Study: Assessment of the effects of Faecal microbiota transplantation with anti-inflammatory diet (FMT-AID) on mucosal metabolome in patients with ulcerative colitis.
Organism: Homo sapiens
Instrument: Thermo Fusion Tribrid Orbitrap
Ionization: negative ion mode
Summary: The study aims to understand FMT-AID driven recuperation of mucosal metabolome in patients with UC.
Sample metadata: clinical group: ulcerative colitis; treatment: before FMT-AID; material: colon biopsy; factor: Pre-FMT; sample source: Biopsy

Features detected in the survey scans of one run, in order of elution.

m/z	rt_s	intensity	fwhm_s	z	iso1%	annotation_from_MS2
134.865	6	6.2e5	9	-	-
96.960	13	1.0e6	10	-	-
89.024	13	8.9e5	9	-	-
116.928	15	1.6e6	24	-	-
91.004	24	2.2e6	26	-	-
96.960	27	8.5e5	7	-	-
115.921	29	6.0e5	9	-	-
148.950	29	4.5e5	7	-	-
304.910	29	3.9e5	7	-	-
275.907	29	3.2e5	7	-	-
175.969	29	3.1e5	7	-	-
164.935	29	2.7e5	10	-	-
272.960	31	7.4e6	5	1	30
174.956	31	4.0e6	9	1	3
288.937	31	2.9e6	5	1	13
160.976	31	1.5e6	7	1	3
159.979	31	1.4e6	7	1	11
130.984	31	1.3e6	7	1	11
402.918	31	1.1e6	5	-	-
340.947	31	4.1e5	7	1	22
304.915	31	3.3e5	5	-	-
356.925	31	3.2e5	7	-	-
264.928	31	2.8e5	5	-	-
112.986	32	5.0e6	5	1	7	C2F3O2-
226.966	32	4.3e6	7	1	11
294.954	32	1.8e6	5	1	12
362.942	32	1.2e6	5	-	-
310.929	32	1.2e6	5	-	-
128.960	32	1.0e6	7	-	-
242.944	32	7.1e5	7	-	-
408.935	32	3.1e5	5	1	24
378.916	34	1.4e6	9	-	-
394.891	34	1.1e6	7	-	-
112.986	36	1.5e7	7	1	2	C2F3O2-
264.935	36	4.2e6	7	-	-
248.961	36	3.1e6	7	-	-
348.897	36	3.0e6	7	-	-
280.909	36	2.9e6	7	-	-
332.923	36	2.4e6	7	-	-
364.871	36	1.9e6	7	-	-
416.885	36	1.8e6	7	-	-
180.973	36	1.8e6	7	-	-
432.859	36	1.7e6	7	-	-
500.846	36	1.6e6	7	-	-
196.947	36	1.2e6	7	-	-
516.820	36	1.2e6	7	-	-
484.872	36	1.2e6	7	-	-
296.883	36	1.1e6	7	-	-
316.949	36	9.6e5	12	-	-
448.833	36	8.8e5	7	-	-
400.911	36	8.4e5	7	-	-
282.907	36	4.1e5	7	-	-
266.933	36	3.0e5	7	-	-
128.960	38	7.1e6	7	1	2
173.105	38	1.7e6	7	-	-	C6H13N4O2-
241.092	38	6.8e5	5	-	-
257.066	38	4.5e5	5	-	-
212.921	38	3.7e5	7	-	-
222.050	38	3.6e5	7	-	-
225.062	39	2.2e7	7	1	8
179.056	39	3.2e6	7	1	5
154.062	39	3.0e6	7	1	6	histidine, C6H9N3O2 [M-H]-
208.000	39	2.2e6	7	-	-
223.974	39	9.6e5	7	-	-
207.969	39	7.5e5	5	-	-
128.035	39	5.5e5	7	-	-
303.014	39	3.3e5	5	-	-
118.051	41	5.7e6	7	1	4	C4H9NO3 [M-H]-
228.064	41	3.4e6	7	1	5
214.049	41	1.7e6	7	-	-	C5H13NO6P-
126.003	41	1.7e6	9	-	-
168.043	41	1.5e6	7	-	-	C4H11NO4P-
307.074	41	1.4e6	5	-	-
293.043	41	1.3e6	7	-	-
127.051	41	1.1e6	7	-	-
323.079	41	9.8e5	7	-	-
287.009	41	9.2e5	7	-	-
281.032	41	8.3e5	7	-	-
125.011	41	8.1e5	7	-	-
320.076	41	7.2e5	5	-	-
302.983	41	6.0e5	7	-	-
304.071	41	5.9e5	5	-	-
287.066	41	5.8e5	7	-	-
265.027	41	4.5e5	5	-	-
314.098	41	4.3e5	7	-	-
279.027	41	4.0e5	7	-	-
302.102	41	3.9e5	7	-	-
125.007	41	2.8e5	7	-	-
146.046	43	1.4e8	7	1	5	C5H9NO4 [M-H]-
128.035	43	1.3e7	7	1	5
102.056	43	2.4e6	7	-	-
315.082	43	1.4e6	5	-	-
205.052	43	1.2e6	7	-	-
232.062	43	1.1e6	7	-	-
174.088	43	1.0e6	8	-	-
231.065	43	9.1e5	5	-	-
381.081	43	8.7e5	5	-	-
331.056	43	8.4e5	5	-	-
301.066	43	8.0e5	5	-	-
309.047	43	7.4e5	7	-	-
309.017	43	7.1e5	7	-	-
214.034	43	6.7e5	8	-	-
131.083	43	6.1e5	8	-	-
329.113	43	6.0e5	7	-	-
249.059	43	5.8e5	7	-	-
379.089	43	4.8e5	5	-	-
317.040	43	4.8e5	7	-	-
325.022	43	4.7e5	7	-	-
168.028	43	3.7e5	8	-	-
147.043	43	3.3e5	7	-	-
218.031	45	4.2e7	7	-	-
132.030	45	4.0e7	8	1	4
219.028	45	3.4e7	7	1	15
262.039	45	3.1e7	7	-	-
263.035	45	2.1e7	7	1	2
217.035	45	2.0e7	7	-	-
261.042	45	1.9e7	7	-	-
205.014	45	1.1e7	8	1	2
306.046	45	8.3e6	7	-	-
204.018	45	8.1e6	8	1	2
305.049	45	6.3e6	7	-	-
260.046	45	6.3e6	7	-	-
105.017	45	5.6e6	7	1	1
216.039	45	5.0e6	7	-	-
307.042	45	5.0e6	7	-	-
175.021	45	3.7e6	7	-	-
174.024	45	3.6e6	7	1	11
293.067	45	2.8e6	7	-	-
177.019	45	2.8e6	7	-	-
304.053	45	2.5e6	7	-	-
104.021	45	2.5e6	7	-	-
151.023	45	2.3e6	7	-	-
292.071	45	2.1e6	7	-	-
249.022	45	2.0e6	10	-	-
203.021	45	2.0e6	8	-	-
248.025	45	1.7e6	8	-	-
159.009	45	1.5e6	8	-	-
337.074	45	1.4e6	7	-	-
336.078	45	1.4e6	7	-	-
172.042	45	1.4e6	7	-	-
260.057	45	1.3e6	7	-	-
173.028	45	1.2e6	7	-	-
131.014	45	1.2e6	7	-	-
158.012	45	1.2e6	8	-	-
150.026	45	1.1e6	7	-	-
259.050	45	9.9e5	7	-	-
130.017	45	9.6e5	7	-	-
146.049	45	9.2e5	7	-	-
259.060	45	9.1e5	7	-	-
115.004	45	8.4e5	10	-	-
202.019	45	8.3e5	7	-	-
203.016	45	8.2e5	7	-	-
288.035	45	7.3e5	7	-	-
220.035	45	7.1e5	7	-	-
289.116	45	6.4e5	8	-	-
264.043	45	6.2e5	7	-	-
247.029	45	6.1e5	8	-	-
149.024	45	5.5e5	7	-	-
146.049	45	5.3e5	8	-	-
215.042	45	5.1e5	7	-	-
335.081	45	5.0e5	8	-	-
318.066	45	4.5e5	7	-	-
114.020	45	3.7e5	8	-	-
299.098	45	3.6e5	8	-	-
315.072	45	3.6e5	7	-	-
248.062	45	3.4e5	7	-	-
233.043	45	3.0e5	7	-	-
157.016	45	2.9e5	8	-	-
171.045	45	2.8e5	7	-	-
279.053	45	2.7e5	5	-	-
130.062	46	3.4e6	7	-	-
88.040	46	3.3e6	8	-	-
445.054	46	1.1e6	8	-	-	Cdp-ethanolamine, C11H20N4O11P2 [M-H]-
203.068	46	9.0e5	8	-	-
488.163	46	6.8e5	7	-	-
367.137	46	4.2e5	7	-	-
533.107	46	3.8e5	7	-	-
474.147	46	3.6e5	7	-	-
146.050	46	2.9e5	7	-	-
274.077	48	1.5e6	5	-	-
275.074	48	1.5e6	5	-	-
549.169	48	1.4e6	5	-	-
195.051	48	1.1e6	10	-	-
237.040	48	9.4e5	7	-	-
387.115	48	8.4e5	8	1	15
319.081	48	7.1e5	8	-	-
260.089	48	5.2e5	10	-	-
160.062	48	3.6e5	5	-	-
266.089	48	3.3e5	7	-	-
233.078	48	3.2e5	8	-	-
249.040	48	3.2e5	8	-	-
290.100	48	3.1e5	8	-	-
266.005	48	3.0e5	8	-	-
253.991	48	2.8e5	7	-	-
132.013	50	1.0e7	5	-	-
181.072	50	3.2e6	7	-	-
135.030	50	2.9e6	10	1	5
425.082	50	2.1e6	7	1	13
165.040	50	1.5e6	10	1	5
244.023	50	1.3e6	7	-	-	C5H11NO8P-
274.105	50	1.3e6	7	-	-	C10H16N3O6-
322.045	50	1.0e6	9	1	9
601.140	50	8.9e5	7	-	-
209.067	50	8.8e5	7	-	-
439.087	50	8.7e5	7	-	-
229.990	50	8.6e5	5	-	-
318.060	50	7.5e5	7	-	-
237.989	50	7.2e5	10	-	-
140.977	50	5.5e5	9	-	-
160.936	50	4.8e5	14	-	-
161.063	50	4.7e5	9	-	-
280.036	50	4.6e5	7	-	-
221.985	50	4.5e5	9	-	-
277.033	50	4.2e5	8	-	-
166.973	50	4.0e5	8	-	-
164.957	50	3.8e5	7	-	-
230.007	50	3.0e5	12	-	-
217.016	50	2.8e5	7	-	-
96.969	51	1.5e7	7	-	-	H2O4P-
171.043	51	3.1e6	7	-	-
147.030	51	2.5e6	28	1	5	C5H7O5-
173.040	51	9.8e5	7	-	-
215.033	51	9.7e5	9	-	-
142.975	51	9.3e5	28	-	-
256.060	51	7.0e5	7	-	-
140.994	51	6.6e5	7	-	-
523.059	51	4.2e5	7	-	-
372.082	51	3.0e5	9	-	-
539.140	51	3.0e5	5	-	-
139.998	51	3.0e5	5	-	-
217.030	51	2.9e5	9	-	-
267.073	53	1.8e6	14	1	9
129.019	53	1.6e6	28	1	5	C5H5O4-
241.012	53	5.7e5	14	1	7
420.023	53	3.1e5	11	-	-
111.009	53	2.9e5	19	-	-
259.023	55	1.0e7	42	1	6
216.929	55	7.6e5	39	-	-
289.034	55	6.7e5	42	1	8	C7H14O10P-
365.050	55	4.3e5	14	1	9
197.808	57	2.7e7	9	-	-
199.805	57	1.3e7	14	-	-
226.997	57	1.0e7	11	1	7
191.020	57	4.3e6	27	1	6	C6H7O7-
209.030	57	2.2e6	27	1	6	C6H9O8-
401.058	57	7.5e5	12	1	14	C12H17O15-
383.048	57	4.5e5	11	1	14
344.076	57	3.6e5	18	1	14
99.009	57	3.2e5	16	-	-
96.969	58	1.6e7	23	-	-	H2O4P-
133.014	58	5.0e6	7	-	-
308.099	58	4.9e6	21	1	12
132.946	58	3.2e6	11	-	-
270.987	58	2.3e6	11	1	6	C6H8O10P-
288.997	58	2.2e6	21	1	6	C6H10O11P-
173.009	58	1.1e6	12	1	5	C6H5O6-
142.999	58	6.3e5	12	-	-
194.947	60	1.5e7	30	1	0
175.025	60	8.6e6	11	1	6	C6H7O6-
176.936	60	7.8e6	30	-	-
78.959	60	2.7e6	18	-	-
406.077	60	2.5e6	20	1	11
307.008	60	1.7e6	27	1	6	C6H12O12P-
314.906	60	9.9e5	30	-	-
273.002	60	7.2e5	11	-	-
338.989	60	7.1e5	191	1	7	C6H13O12P2-
333.060	60	6.8e5	30	1	9	C9H18O11P-
504.054	60	5.3e5	18	1	12
451.051	60	3.8e5	16	1	13
387.011	60	3.6e5	32	-	-
385.063	60	3.2e5	9	-	-
386.975	60	3.0e5	12	-	-
367.053	60	2.9e5	9	-	-
469.061	60	2.7e5	27	1	13
568.130	60	2.7e5	20	1	20
357.000	62	6.4e6	30	1	7	C6H15O13P2-
292.924	62	5.4e6	28	-	-
134.895	62	3.7e6	9	-	-
275.089	62	2.1e6	11	1	9	C10H15N2O7-
454.977	62	1.5e6	27	1	7
412.883	62	1.0e6	23	-	-
259.015	62	9.6e5	41	-	-
326.990	62	9.5e5	32	-	-	C5H13O12P2-
373.066	62	8.8e5	11	1	11
172.843	62	8.3e5	21	-	-
390.901	62	6.7e5	21	-	-
266.968	62	6.2e5	34	-	-
519.053	62	4.9e5	28	1	15
317.033	62	4.1e5	7	-	-
309.047	62	3.5e5	7	-	-
325.042	62	3.3e5	9	-	-
194.938	62	3.1e5	32	-	-
133.014	64	2.8e7	12	1	4
155.866	64	1.7e6	12	-	-
196.895	64	1.2e6	14	-	-
96.970	64	7.0e5	20	-	-	H2O4P-
257.812	64	5.0e5	20	-	-
333.028	64	4.1e5	14	1	12
241.817	64	3.2e5	20	-	-
115.004	66	2.1e6	16	1	4
111.020	66	9.3e5	11	1	9
259.809	66	4.8e5	20	-	-
351.039	66	4.0e5	14	-	-
243.814	66	3.2e5	20	-	-
275.022	67	4.0e6	11	1	8
230.991	67	1.1e6	14	1	4	C4H8O9P-
274.026	67	9.9e5	11	1	5
393.045	67	5.6e5	16	1	11
252.974	67	3.2e5	16	-	-
276.929	67	2.8e5	32	-	-
153.869	69	3.1e6	30	-	-
136.892	69	2.7e6	23	-	-
111.020	69	2.3e6	7	1	4
155.866	69	2.1e6	19	-	-
116.929	69	1.5e6	25	-	-
134.943	69	1.2e6	35	-	-
154.869	69	3.3e5	18	-	-
157.863	69	3.2e5	32	-	-
297.015	69	2.9e5	34	-	-
134.895	71	7.6e6	25	-	-
322.045	71	3.2e6	12	1	10
420.022	71	2.7e6	11	1	8	C9H16N3O12P2-
89.024	71	1.9e6	5	-	-
135.895	71	8.6e5	27	1	5
398.027	71	5.3e5	34	1	12
518.000	71	4.6e5	11	1	10
178.952	73	7.5e5	39	-	-
448.087	73	2.7e5	21	1	18
199.805	74	9.6e6	12	-	-
231.032	74	4.1e6	7	1	7
201.802	74	2.1e6	7	-	-
89.025	74	1.2e6	5	-	-
230.036	74	1.0e6	7	1	8
287.958	74	3.0e5	9	-	-
96.970	76	1.5e7	9	-	-	H2O4P-
187.042	76	1.2e7	7	1	7
186.046	76	3.0e6	7	-	-
187.002	76	2.5e6	11	1	3	C3H8O7P-
196.895	76	1.6e6	12	-	-
125.001	76	5.9e5	11	-	-
566.108	76	4.8e5	11	1	18
600.009	76	2.9e5	9	-	-
243.968	76	2.9e5	7	-	-
89.024	78	4.5e7	11	1	3
306.077	78	1.2e7	12	1	10
404.054	78	4.4e6	11	1	9
115.021	78	7.9e5	11	-	-
502.032	78	7.0e5	9	1	12
132.900	78	3.1e5	21	-	-
161.026	78	3.0e5	11	-	-
96.970	80	1.3e7	11	-	-	H2O4P-
444.034	80	6.9e5	19	1	10
213.889	80	3.3e5	18	-	-
89.026	82	4.0e5	12	-	-
264.999	83	5.3e5	9	-	-
167.021	85	4.7e6	12	1	5	Uric acid, C5H4N4O3 [M-H]-
183.016	85	7.3e5	12	1	5	C5H3N4O4-
135.031	87	5.5e6	5	-	-	C5H3N4O-
229.012	87	1.6e6	46	-	-	C5H10O8P-
154.928	89	7.0e5	37	-	-
168.991	89	5.4e5	46	-	-
245.044	89	4.9e5	46	1	7	C6H14O8P-
116.929	90	3.0e6	21	-	-
80.975	90	2.7e6	48	-	-
300.050	90	1.4e6	46	1	9
135.031	92	2.2e7	12	1	6	C5H3N4O-
171.008	92	3.1e6	11	1	4
199.037	92	2.1e6	19	1	4
110.985	92	5.5e5	46	-	-
82.972	92	3.2e5	55	-	-
346.057	94	3.3e6	32	1	10	C10H13N5O7P-
174.041	94	1.9e6	25	1	5
205.840	94	1.3e6	12	-	-
162.839	94	9.3e5	32	-	-
160.842	96	1.0e6	32	-	-
92.928	96	6.2e5	23	-	-
94.925	96	4.1e5	23	-	-
197.803	96	3.6e5	27	-	-
197.808	97	4.7e7	23	-	-
195.812	97	3.8e7	34	-	-
199.805	97	2.3e7	21	-	-
201.802	97	5.1e6	21	1	2
134.895	97	2.9e6	5	-	-
198.808	97	9.5e5	34	1	3
128.035	97	8.6e5	5	-	-	C5H6NO3-
196.812	97	7.8e5	32	1	10
162.842	97	5.2e5	21	-	-
164.840	97	4.2e5	23	-	-
197.022	97	3.9e5	32	-	-
193.816	99	2.2e6	34	-	-
288.121	99	7.0e5	12	1	12
134.895	101	2.5e6	9	-	-
195.808	101	3.5e5	7	-	-
89.024	103	8.1e6	14	-	-
195.817	103	2.8e5	32	-	-
128.035	105	1.0e7	7	-	-	C5H6NO3-
116.928	105	3.9e6	23	-	-
197.813	105	3.4e5	34	-	-
199.038	106	2.0e6	21	-	-	C5H12O6P-
164.012	106	3.4e5	14	-	-	C5H7ClNO3-
